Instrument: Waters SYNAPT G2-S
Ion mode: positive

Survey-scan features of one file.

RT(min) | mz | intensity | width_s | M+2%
27.22 | 686.904 | 5.9e2 | 6 | -
27.22 | 570.666 | 4.7e2 | 3 | -
27.22 | 459.258 | 4.6e2 | 4 | -
27.22 | 458.604 | 4.0e2 | 4 | -
27.23 | 686.897 | 6.2e2 | 3 | -
27.23 | 219.137 | 6.2e2 | 8 | -
27.23 | 589.837 | 5.1e2 | 2 | -
27.23 | 238.162 | 4.8e2 | 5 | -
27.23 | 512.301 | 4.4e2 | 5 | -
27.23 | 198.940 | 4.2e2 | 10 | -
27.23 | 651.398 | 3.7e2 | 2 | -
27.24 | 677.382 | 5.8e2 | 2 | -
27.24 | 503.303 | 4.3e2 | 4 | -
27.24 | 575.845 | 3.5e2 | 3 | -
27.25 | 707.918 | 8.5e2 | 5 | -
27.25 | 699.399 | 4.1e2 | 8 | -
27.25 | 226.178 | 3.8e2 | 3 | -
27.25 | 294.207 | 3.7e2 | 2 | -
27.25 | 428.255 | 7.0e2 | 3 | -
27.25 | 119.087 | 4.5e2 | 19 | -
27.25 | 598.345 | 3.6e2 | 2 | -
27.26 | 467.270 | 1.1e3 | 6 | -
27.26 | 696.895 | 5.1e2 | 2 | -
27.26 | 546.995 | 4.2e2 | 3 | -
27.26 | 467.276 | 8.9e2 | 6 | -
27.26 | 493.300 | 6.7e2 | 2 | -
27.26 | 327.199 | 4.4e2 | 9 | -
27.26 | 651.389 | 4.2e2 | 2 | -
27.26 | 562.336 | 4.0e2 | 2 | -
27.26 | 101.009 | 3.7e2 | 5 | -
27.27 | 665.394 | 1.1e3 | 1 | -
27.27 | 238.165 | 8.2e2 | 14 | -
27.27 | 655.882 | 6.2e2 | 5 | -
27.27 | 575.839 | 5.0e2 | 1 | -
27.27 | 597.853 | 4.8e2 | 2 | -
27.27 | 487.286 | 4.4e2 | 1 | -
27.27 | 464.284 | 4.1e2 | 3 | -
27.28 | 695.925 | 6.5e2 | 7 | -
27.28 | 428.586 | 5.9e2 | 2 | -
27.28 | 612.355 | 4.5e2 | 2 | -
27.28 | 567.329 | 4.1e2 | 2 | -
27.28 | 708.923 | 3.8e2 | 7 | -
27.28 | 677.890 | 8.0e2 | 8 | -
27.28 | 589.338 | 7.3e2 | 1 | -
27.28 | 448.608 | 6.7e2 | 8 | -
27.28 | 481.619 | 6.6e2 | 1 | -
27.28 | 738.937 | 5.8e2 | 3 | -
27.28 | 407.906 | 5.0e2 | 2 | -
27.28 | 564.999 | 4.8e2 | 3 | -
27.28 | 532.319 | 4.0e2 | 2 | -
27.28 | 717.932 | 4.0e2 | 9 | -
27.28 | 467.605 | 3.7e2 | 2 | -
27.28 | 664.899 | 9.9e2 | 3 | -
27.28 | 492.972 | 6.8e2 | 3 | -
27.28 | 611.355 | 6.6e2 | 4 | -
27.28 | 656.373 | 4.0e2 | 5 | -
27.28 | 687.401 | 3.7e2 | 5 | -
27.29 | 498.641 | 7.7e2 | 7 | -
27.29 | 473.287 | 5.4e2 | 7 | -
27.29 | 561.663 | 4.5e2 | 8 | -
27.29 | 633.876 | 4.2e2 | 6 | -
27.29 | 696.895 | 4.4e2 | 4 | -
27.29 | 576.336 | 4.0e2 | 7 | -
27.29 | 294.205 | 3.9e2 | 3 | -
27.29 | 571.339 | 3.5e2 | 3 | -
27.29 | 484.300 | 7.0e2 | 7 | -
27.29 | 590.334 | 6.8e2 | 3 | -
27.29 | 567.332 | 4.9e2 | 6 | -
27.29 | 547.334 | 4.6e2 | 4 | -
27.29 | 279.093 | 4.5e2 | 12 | -
27.29 | 704.886 | 4.1e2 | 2 | -
27.30 | 634.367 | 1.0e3 | 2 | -
27.30 | 487.290 | 9.2e2 | 9 | -
27.30 | 556.328 | 4.2e2 | 3 | -
27.31 | 491.617 | 4.5e2 | 2 | -
27.31 | 459.591 | 3.7e2 | 11 | -
27.31 | 481.614 | 7.8e2 | 6 | -
27.31 | 195.122 | 4.9e2 | 15 | -
27.31 | 239.149 | 4.6e2 | 18 | -
27.31 | 612.849 | 3.8e2 | 8 | -
27.31 | 650.397 | 8.2e2 | 6 | -
27.31 | 545.321 | 4.9e2 | 5 | -
27.31 | 738.952 | 4.6e2 | 8 | -
27.31 | 677.901 | 4.3e2 | 5 | -
27.31 | 252.208 | 3.5e2 | 7 | -
27.32 | 149.024 | 1.0e3 | 18 | -
27.32 | 695.919 | 9.0e2 | 5 | -
27.35 | 555.351 | 9.8e2 | 6 | -
27.35 | 472.954 | 8.4e2 | 5 | -
27.35 | 466.613 | 7.4e2 | 5 | -
27.35 | 497.290 | 5.0e2 | 8 | -
27.39 | 619.868 | 5.4e2 | 9 | -
27.39 | 597.862 | 4.2e2 | 3 | -
27.39 | 575.843 | 4.0e2 | 7 | -
27.39 | 697.396 | 3.5e2 | 8 | -
27.39 | 620.865 | 8.2e2 | 13 | -
27.39 | 650.387 | 7.8e2 | 7 | -
27.39 | 481.619 | 6.6e2 | 6 | -
27.39 | 415.253 | 5.6e2 | 9 | -
27.39 | 422.578 | 5.3e2 | 1 | -
27.39 | 428.590 | 4.4e2 | 4 | -
27.40 | 677.390 | 1.1e3 | 2 | -
27.40 | 452.933 | 6.4e2 | 9 | -
27.40 | 705.380 | 3.6e2 | 5 | -
27.40 | 235.169 | 8.6e2 | 3 | -
27.40 | 561.668 | 5.0e2 | 2 | -
27.40 | 465.264 | 4.5e2 | 7 | -
27.40 | 498.305 | 1.2e3 | 3 | -
27.40 | 687.409 | 8.6e2 | 8 | -
27.40 | 466.944 | 8.1e2 | 5 | -
27.40 | 695.924 | 8.1e2 | 6 | -
27.40 | 493.299 | 4.7e2 | 8 | -
27.40 | 503.297 | 4.7e2 | 2 | -
27.40 | 121.102 | 3.8e2 | 3 | -
27.40 | 498.972 | 3.7e2 | 2 | -
27.41 | 576.345 | 6.3e2 | 1 | -
27.41 | 459.256 | 4.9e2 | 1 | -
27.41 | 673.910 | 3.9e2 | 13 | -
27.41 | 482.287 | 3.9e2 | 1 | -
27.41 | 739.451 | 3.7e2 | 2 | -
27.41 | 357.212 | 3.6e2 | 4 | -
27.41 | 643.385 | 7.3e2 | 5 | -
27.41 | 611.855 | 7.0e2 | 1 | -
27.41 | 464.924 | 3.9e2 | 2 | -
27.41 | 483.632 | 1.1e3 | 3 | -
27.41 | 458.610 | 7.2e2 | 17 | -
27.41 | 590.338 | 7.0e2 | 6 | -
27.41 | 502.966 | 4.5e2 | 4 | -
27.41 | 279.091 | 3.7e2 | 9 | -
27.42 | 481.612 | 6.8e2 | 1 | -
27.42 | 591.351 | 5.8e2 | 3 | -
27.42 | 687.909 | 5.8e2 | 3 | -
27.42 | 469.625 | 5.8e2 | 13 | -
27.42 | 218.157 | 4.7e2 | 7 | -
27.42 | 547.331 | 3.5e2 | 3 | -
27.42 | 663.887 | 1.0e3 | 1 | -
27.42 | 738.444 | 1.0e3 | 2 | -
27.42 | 687.398 | 6.4e2 | 1 | -
27.42 | 696.907 | 6.4e2 | 1 | -
27.42 | 464.284 | 6.2e2 | 2 | -
27.42 | 697.896 | 3.8e2 | 3 | -
27.42 | 611.849 | 8.3e2 | 6 | -
27.42 | 194.156 | 6.2e2 | 1 | -
27.42 | 704.884 | 4.9e2 | 2 | -
27.42 | 497.628 | 4.3e2 | 2 | -
27.43 | 123.081 | 8.9e2 | 2 | -
27.43 | 448.940 | 8.7e2 | 3 | -
27.43 | 258.149 | 7.3e2 | 1 | -
27.43 | 226.181 | 6.8e2 | 12 | -
27.43 | 685.898 | 1.1e3 | 4 | -
27.43 | 463.955 | 9.2e2 | 2 | -
27.43 | 663.894 | 8.6e2 | 4 | -
27.43 | 238.166 | 8.4e2 | 3 | -
27.43 | 209.154 | 5.8e2 | 15 | -
27.45 | 137.097 | 6.5e2 | 2 | -
27.45 | 448.603 | 8.9e2 | 2 | -
27.45 | 478.622 | 7.0e2 | 5 | -
27.45 | 407.903 | 5.7e2 | 1 | -
27.45 | 677.886 | 5.1e2 | 6 | -
27.45 | 493.301 | 4.7e2 | 3 | -
27.46 | 371.225 | 5.8e2 | 11 | -
27.46 | 210.185 | 4.9e2 | 6 | -
27.46 | 177.112 | 8.9e2 | 6 | -
27.46 | 443.598 | 7.1e2 | 5 | -
27.46 | 590.834 | 6.7e2 | 9 | -
27.46 | 708.431 | 3.8e2 | 4 | -
27.46 | 704.883 | 3.6e2 | 4 | -
27.46 | 327.201 | 3.5e2 | 4 | -
27.47 | 697.394 | 3.7e2 | 4 | -
27.48 | 208.169 | 4.9e2 | 11 | -
27.50 | 492.970 | 1.1e3 | 3 | -
27.50 | 422.582 | 5.6e2 | 3 | -
27.51 | 442.933 | 1.1e3 | 7 | -
27.51 | 611.358 | 3.9e2 | 5 | -
27.51 | 598.851 | 3.8e2 | 4 | -
27.52 | 589.846 | 5.6e2 | 4 | -
27.52 | 194.117 | 3.9e2 | 15 | -
27.52 | 677.891 | 7.8e2 | 5 | -
27.52 | 567.325 | 6.9e2 | 2 | -
27.52 | 635.358 | 4.3e2 | 2 | -
27.52 | 454.283 | 4.0e2 | 8 | -
27.52 | 576.345 | 7.1e2 | 7 | -
27.52 | 498.976 | 5.3e2 | 5 | -
27.54 | 687.401 | 1.0e3 | 2 | -
27.54 | 738.956 | 7.0e2 | 8 | -
27.54 | 159.100 | 4.5e2 | 11 | -
27.55 | 458.607 | 8.3e2 | 2 | -
27.55 | 589.337 | 7.7e2 | 4 | -
27.55 | 483.961 | 6.5e2 | 5 | -
27.55 | 238.173 | 5.5e2 | 6 | -
27.55 | 483.975 | 5.1e2 | 4 | -
27.55 | 604.334 | 5.0e2 | 5 | -
27.55 | 633.372 | 4.6e2 | 2 | -
27.55 | 497.624 | 3.9e2 | 4 | -
27.55 | 561.669 | 3.9e2 | 4 | -
27.55 | 729.926 | 6.4e2 | 5 | -
27.55 | 513.653 | 5.5e2 | 4 | -
27.55 | 180.101 | 4.0e2 | 7 | -
27.55 | 468.957 | 9.8e2 | 5 | -
27.55 | 590.335 | 8.0e2 | 4 | -
